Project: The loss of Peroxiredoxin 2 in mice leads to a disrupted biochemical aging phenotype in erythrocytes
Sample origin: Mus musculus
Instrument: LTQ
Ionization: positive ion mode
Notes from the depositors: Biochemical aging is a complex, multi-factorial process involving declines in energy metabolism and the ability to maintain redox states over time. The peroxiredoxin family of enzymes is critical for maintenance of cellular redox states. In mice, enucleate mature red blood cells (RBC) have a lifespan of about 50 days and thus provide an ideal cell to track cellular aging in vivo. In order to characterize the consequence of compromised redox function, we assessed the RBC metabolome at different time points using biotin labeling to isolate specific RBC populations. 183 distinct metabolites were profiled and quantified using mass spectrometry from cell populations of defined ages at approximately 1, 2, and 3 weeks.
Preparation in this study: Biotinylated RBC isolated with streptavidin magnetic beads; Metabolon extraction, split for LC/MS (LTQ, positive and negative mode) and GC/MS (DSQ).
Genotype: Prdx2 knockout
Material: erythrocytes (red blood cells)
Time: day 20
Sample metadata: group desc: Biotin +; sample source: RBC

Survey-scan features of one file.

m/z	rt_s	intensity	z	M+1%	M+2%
195.9	117	1.5e5	-	-	-
195.1	119	1.0e5	-	-	-
212.0	119	1.4e5	-	-	-
210.1	133	1.9e7	1	13	2
209.3	133	2.0e6	-	-	-
419.0	133	1.1e6	1	28	4
418.2	133	2.4e5	-	-	-
131.2	134	1.4e5	-	-	-
316.2	136	9.8e4	1	11	-
130.2	138	1.2e6	-	-	-
240.0	138	1.1e5	1	20	-
114.1	149	5.6e5	1	9	-
198.1	154	9.2e4	-	-	-
197.0	155	3.0e5	-	-	-
186.0	156	2.3e6	-	-	-
170.1	156	1.1e6	1	15	-
186.9	156	6.3e5	1	15	-
191.1	156	3.7e5	1	24	6
359.0	156	2.3e5	-	-	-
336.8	156	1.4e5	-	-	-
359.9	156	1.3e5	1	23	-
358.2	156	8.2e4	-	-	-
169.1	156	4.2e6	-	-	-
168.2	156	9.5e5	-	-	-
352.8	157	1.9e5	-	-	-
374.9	157	8.9e4	1	18	5
384.6	157	1.1e5	-	-	-
185.1	158	9.4e6	-	-	-
368.8	158	2.7e6	1	19	4
201.9	158	2.7e6	1	10	-
385.5	158	5.8e5	1	9	3
207.1	158	4.7e5	1	13	-
457.1	158	4.5e5	1	39	-
390.9	158	4.3e5	1	20	4
606.0	158	1.0e5	1	24	10
201.3	158	7.2e5	-	-	-
184.2	158	6.0e5	-	-	-
368.0	158	5.6e5	-	-	-
390.2	158	1.3e5	-	-	-
367.3	158	1.1e5	-	-	-
200.3	158	8.1e4	-	-	-
456.4	158	8.4e4	-	-	-
195.8	160	1.7e5	-	-	-
150.1	163	2.3e5	-	-	-
259.8	164	8.1e4	-	-	-
200.1	165	5.6e7	1	10	-
202.0	165	1.7e7	1	10	1
398.7	165	1.3e6	-	-	-
400.7	165	9.1e5	1	18	22
593.7	165	1.5e5	1	33	-
398.0	165	1.5e5	-	-	-
244.0	177	1.1e7	1	10	-
246.0	177	1.0e7	1	10	1
488.6	177	2.2e5	-	-	-
486.6	177	1.6e5	-	-	-
124.1	179	1.0e5	-	-	-
197.1	179	1.9e5	-	-	-
432.2	179	8.5e4	1	15	-
214.0	179	8.3e4	-	-	-
195.9	180	2.3e5	-	-	-
299.1	186	7.4e5	1	16	11
234.0	191	5.7e6	1	12	2
217.1	191	1.7e6	1	11	2
239.1	191	5.8e5	1	11	-
454.9	191	4.8e5	1	20	5
449.5	191	3.4e5	-	-	-
139.2	191	1.4e5	1	13	-
442.0	194	1.1e5	1	34	12
327.1	196	3.8e5	1	18	16
152.1	204	3.4e5	-	-	-
173.0	204	1.5e5	-	-	-
151.1	204	1.6e6	-	-	-
166.1	212	1.3e5	-	-	-
204.1	213	5.3e5	1	19	-
446.9	213	1.0e5	-	-	-
199.0	213	4.4e6	1	17	3
182.1	213	2.2e6	1	15	-
361.8	213	1.8e5	1	27	11
240.0	213	1.0e5	-	-	-
595.0	213	1.0e5	1	58	-
383.9	213	9.6e4	-	-	-
198.0	214	1.5e7	-	-	-
181.1	214	7.9e6	-	-	-
203.1	214	1.5e6	-	-	-
377.6	214	9.2e5	1	39	9
360.7	214	3.9e5	-	-	-
136.2	214	2.2e5	-	-	-
382.9	214	1.7e5	-	-	-
376.3	214	1.6e5	-	-	-
359.5	214	1.2e5	-	-	-
179.2	214	1.1e5	-	-	-
579.1	214	9.9e4	-	-	-
423.2	214	8.2e4	-	-	-
315.0	214	8.0e4	-	-	-
180.2	214	1.1e6	-	-	-
135.1	214	8.0e5	-	-	-
445.9	214	1.7e5	-	-	-
376.7	214	1.7e5	-	-	-
202.1	214	2.1e5	-	-	-
134.3	214	8.0e4	-	-	-
124.1	224	9.8e4	-	-	-
315.9	226	1.6e5	1	22	11
151.1	227	6.3e5	-	-	-
167.0	227	2.3e5	-	-	-
172.1	227	1.6e5	-	-	-
168.1	227	9.9e4	-	-	-
298.9	227	8.9e4	-	-	-
150.1	228	1.8e6	-	-	-
149.1	228	1.4e5	-	-	-
378.0	229	2.0e5	1	28	9
377.0	229	1.2e5	-	-	-
361.2	235	1.3e5	1	25	9
206.1	236	1.1e5	-	-	-
319.9	237	2.0e5	-	-	-
302.2	237	1.2e5	-	-	-
318.2	237	1.1e5	-	-	-
301.2	237	1.1e5	-	-	-
321.0	237	1.0e5	1	28	26
319.0	238	2.9e5	-	-	-
324.2	238	1.3e5	-	-	-
288.2	238	1.0e5	1	24	-
229.2	238	1.2e5	-	-	-
104.2	238	9.9e4	-	-	-
212.0	251	1.9e6	1	25	4
195.1	251	4.9e5	-	-	-
195.9	251	2.1e5	-	-	-
217.1	251	1.6e5	-	-	-
254.0	252	1.3e5	-	-	-
591.0	254	1.2e5	-	-	-
278.2	254	1.4e7	1	20	2
592.0	254	8.3e4	-	-	-
470.1	272	1.4e5	1	25	-
227.0	275	3.3e5	1	22	-
225.4	275	2.5e5	-	-	-
209.1	275	1.9e5	-	-	-
268.0	275	1.2e5	-	-	-
231.1	275	1.1e5	-	-	-
226.0	275	1.0e6	-	-	-
390.0	276	1.8e5	-	-	-
389.0	276	1.7e5	-	-	-
514.2	276	1.4e5	1	32	11
173.0	276	1.3e5	-	-	-
391.0	276	1.0e5	1	26	-
332.0	277	4.8e5	1	33	8
315.2	277	2.0e5	-	-	-
330.1	277	2.0e5	-	-	-
330.9	278	9.3e5	-	-	-
314.2	278	3.7e5	-	-	-
268.2	278	2.1e5	-	-	-
336.2	278	1.8e5	-	-	-
269.2	278	1.2e5	-	-	-
337.2	278	9.8e4	-	-	-
329.8	278	1.4e5	-	-	-
394.4	280	1.0e5	-	-	-
615.2	280	4.6e5	1	36	9
223.0	281	3.0e5	1	19	-
594.2	284	1.2e5	-	-	-
585.5	284	9.9e4	-	-	-
595.2	284	9.3e4	-	-	-
603.0	284	1.4e5	-	-	-
611.8	285	1.7e5	1	62	-
603.9	285	1.0e5	-	-	-
484.2	285	9.4e4	1	27	-
604.9	285	8.1e4	1	17	-
629.5	286	2.3e5	-	-	-
782.2	286	1.1e5	-	-	-
630.4	286	1.7e5	1	50	-
528.4	286	8.3e4	1	54	-
638.3	286	2.3e5	1	49	-
647.0	286	2.2e5	1	64	-
640.2	286	1.5e5	-	-	-
535.4	286	9.7e4	-	-	-
543.1	286	8.9e4	1	47	-
655.9	287	2.7e5	1	47	-
550.5	287	1.9e5	1	37	16
652.3	287	1.2e5	1	58	-
188.0	287	1.2e5	-	-	-
171.2	287	1.0e5	-	-	-
643.5	287	8.8e4	-	-	-
804.1	287	8.7e4	1	45	-
664.7	287	2.9e5	1	65	-
557.0	287	2.4e5	1	52	30
657.8	287	1.5e5	1	33	-
672.9	287	1.0e5	-	-	-
158.3	287	9.4e4	-	-	-
661.2	287	9.0e4	1	42	-
564.3	288	3.2e5	1	47	-
673.6	288	3.1e5	1	49	-
665.5	288	2.0e5	1	45	-
670.0	288	1.2e5	1	52	-
837.3	288	9.0e4	1	49	-
571.6	288	3.3e5	-	-	-
579.6	288	2.7e5	1	53	-
682.2	288	2.6e5	-	-	-
683.2	288	2.4e5	1	56	-
572.4	288	2.3e5	1	47	-
678.7	288	1.6e5	1	27	-
675.4	288	1.2e5	-	-	-
566.4	288	1.1e5	-	-	-
583.2	288	8.4e4	-	-	-
587.0	288	3.4e5	-	-	-
579.1	288	2.5e5	-	-	-
691.9	288	2.4e5	-	-	-
693.0	288	2.0e5	1	41	-
244.2	288	1.1e5	-	-	-
394.4	288	1.0e5	-	-	-
687.7	288	9.8e4	1	64	-
677.3	288	9.6e4	-	-	-
696.3	288	8.6e4	-	-	-
870.3	288	8.4e4	-	-	-
700.0	289	3.7e5	1	51	-
586.3	289	3.4e5	-	-	-
708.9	289	3.2e5	1	44	-
593.6	289	3.0e5	-	-	-
256.0	289	1.9e5	1	18	-
701.8	289	1.6e5	1	36	-
448.1	289	9.4e4	1	30	-
698.3	289	9.3e4	-	-	-
705.2	289	9.3e4	-	-	-
616.3	289	2.7e6	1	43	10
609.1	289	4.2e5	-	-	-
601.9	289	3.4e5	-	-	-
614.3	289	3.2e5	-	-	-
718.4	289	2.2e5	-	-	-
726.3	289	2.2e5	-	-	-
710.6	289	1.9e5	1	20	-
714.0	289	1.6e5	-	-	-
595.4	289	1.4e5	-	-	-
598.1	289	1.4e5	-	-	-
712.5	289	1.2e5	-	-	-
604.2	289	1.1e5	-	-	-
605.5	289	1.1e5	-	-	-
722.8	289	1.1e5	1	46	-
731.9	289	9.4e4	-	-	-
716.1	289	8.9e4	-	-	-
707.1	289	8.7e4	-	-	-
606.5	289	8.6e4	-	-	-
904.3	289	8.1e4	-	-	-
591.3	289	8.1e4	-	-	-
615.7	290	6.7e5	-	-	-
608.3	290	2.8e5	-	-	-
735.2	290	2.7e5	1	57	-
621.2	290	1.2e5	-	-	-
607.1	290	1.0e5	-	-	-
610.8	290	9.2e4	-	-	-
630.3	290	4.1e5	1	54	-
623.1	290	3.2e5	-	-	-
623.8	290	2.5e5	-	-	-
744.0	290	2.5e5	-	-	-
740.6	290	1.8e5	-	-	-
737.3	290	1.3e5	-	-	-
634.6	290	1.3e5	-	-	-
620.1	290	1.1e5	-	-	-
758.0	290	1.1e5	-	-	-
749.3	290	9.3e4	-	-	-
635.7	290	9.3e4	1	63	-
826.8	290	8.7e4	-	-	-
550.3	290	8.7e4	-	-	-
751.2	290	8.5e4	-	-	-
643.8	290	8.0e4	-	-	-
637.6	290	3.9e5	-	-	-
638.5	290	3.4e5	1	36	21
645.9	290	2.7e5	-	-	-
555.6	290	2.0e5	-	-	-
770.3	290	1.7e5	-	-	-
762.4	290	1.6e5	-	-	-
635.0	290	1.5e5	1	41	-
763.4	290	1.5e5	1	69	-
632.0	290	1.5e5	-	-	-
556.5	290	1.4e5	-	-	-
779.0	290	1.3e5	-	-	-
642.0	290	1.1e5	-	-	-
766.9	290	1.0e5	1	51	-
644.5	290	1.0e5	-	-	-
772.4	290	9.7e4	-	-	-
649.3	290	8.9e4	-	-	-
659.5	290	8.6e4	-	-	-
633.4	290	8.2e4	-	-	-
652.3	291	3.9e5	1	37	-
659.7	291	2.9e5	-	-	-
660.6	291	2.4e5	1	63	-
667.0	291	2.1e5	-	-	-
562.9	291	1.7e5	-	-	-
788.1	291	1.7e5	1	57	-
780.0	291	1.6e5	-	-	-
646.5	291	1.6e5	1	59	-
653.8	291	1.4e5	-	-	-
675.5	291	1.2e5	-	-	-
656.9	291	1.0e5	-	-	-
667.3	291	2.0e5	-	-	-
674.3	291	1.7e5	-	-	-
575.0	291	1.5e5	-	-	-
681.6	291	1.3e5	-	-	-
655.4	291	8.6e4	-	-	-
676.8	291	8.1e4	-	-	-
682.2	292	1.3e5	-	-	-
600.0	292	1.1e5	-	-	-
696.5	292	9.4e4	-	-	-
690.1	292	8.7e4	-	-	-
599.4	292	1.3e5	-	-	-
593.3	292	1.3e5	1	46	-
605.8	292	1.3e5	-	-	-
689.0	292	1.1e5	-	-	-
600.5	292	9.7e4	-	-	-
612.6	292	9.4e4	-	-	-
711.1	292	9.3e4	-	-	-
703.5	292	9.3e4	-	-	-
631.2	292	1.1e5	-	-	-
503.4	292	8.5e4	-	-	-
290.3	293	2.0e5	1	23	-
186.2	294	1.2e6	1	14	-
418.2	294	1.4e5	-	-	-
225.2	295	1.2e5	-	-	-
344.3	296	1.6e5	-	-	-
498.2	296	8.1e4	1	28	-
288.3	296	1.2e5	-	-	-
547.3	296	9.4e4	1	34	-
542.2	296	8.1e4	1	32	23
591.4	297	9.9e4	1	33	14
402.2	297	8.5e4	-	-	-
244.2	298	1.1e5	-	-	-
347.0	298	2.0e5	-	-	-
346.0	298	1.5e5	-	-	-
345.0	298	8.5e4	-	-	-
348.0	298	8.3e4	-	-	-
394.5	300	1.4e5	-	-	-
247.9	302	2.5e5	1	18	16
231.2	302	1.2e5	-	-	-
292.0	302	4.3e5	1	16	-
332.4	302	1.2e5	-	-	-
690.4	302	8.8e4	1	47	28
297.2	303	2.0e5	1	22	-
372.4	303	1.0e5	1	39	23
411.6	303	8.8e4	-	-	-
263.9	304	2.2e5	1	22	-
269.2	304	1.5e5	-	-	-
300.2	304	4.5e5	1	22	-
232.0	304	3.0e5	1	20	-
215.1	304	1.2e5	-	-	-
254.1	305	1.3e5	-	-	-
291.2	305	8.5e4	-	-	-
302.3	305	5.9e5	1	26	-
811.1	305	1.8e5	1	58	-
453.2	305	1.0e5	-	-	-
454.0	305	8.7e4	-	-	-
424.4	305	8.3e4	1	30	-
432.0	306	5.6e6	1	22	5
437.2	306	8.1e5	1	25	4
474.0	306	3.9e5	1	30	8
850.8	306	3.0e5	1	56	19
846.8	306	1.8e5	1	40	14
415.2	306	1.2e5	-	-	-
149.1	306	1.0e5	-	-	-
446.2	306	8.7e4	-	-	-
400.4	306	1.5e6	1	28	6
813.6	306	1.6e5	1	44	25
234.0	306	1.4e5	-	-	-
239.2	306	1.2e5	-	-	-
217.1	306	1.0e5	-	-	-
426.4	307	5.7e5	1	29	-
417.1	307	4.9e5	1	30	-
419.1	307	3.3e5	-	-	-
416.0	307	2.5e5	-	-	-
422.2	307	1.1e5	-	-	-
440.4	307	9.0e4	-	-	-
423.3	307	8.8e4	-	-	-
399.3	307	8.8e4	-	-	-
421.2	307	8.2e4	-	-	-
358.4	308	9.8e4	-	-	-
262.0	308	4.1e6	1	13	2
267.2	308	1.0e6	1	17	-
510.9	308	3.2e5	1	22	7
684.8	308	1.9e5	1	51	-
430.3	308	1.7e5	-	-	-
435.2	308	1.0e5	-	-	-
430.4	309	1.5e5	-	-	-
216.1	309	1.0e5	-	-	-
367.3	309	1.0e5	-	-	-
362.1	309	9.8e4	-	-	-
403.9	309	2.3e5	-	-	-
387.2	309	8.6e4	-	-	-
283.2	310	1.5e6	1	17	3
228.4	310	3.9e5	-	-	-
762.3	310	3.6e5	1	48	-
428.4	310	3.5e5	1	20	-
260.0	310	1.3e5	-	-	-
543.6	310	8.7e4	1	25	-
246.0	310	4.8e6	1	14	2
277.9	310	3.6e6	1	15	4
229.1	310	1.6e6	1	18	-
251.2	310	3.9e5	1	16	-
244.2	310	1.0e5	-	-	-
536.9	310	8.5e4	-	-	-
794.2	310	8.4e4	1	46	-
336.8	311	1.0e6	1	20	-
732.3	311	3.5e5	1	39	15
398.2	311	1.1e5	-	-	-
354.2	311	1.4e7	1	20	3
359.3	311	6.4e6	1	21	3
646.4	311	9.0e5	-	-	-
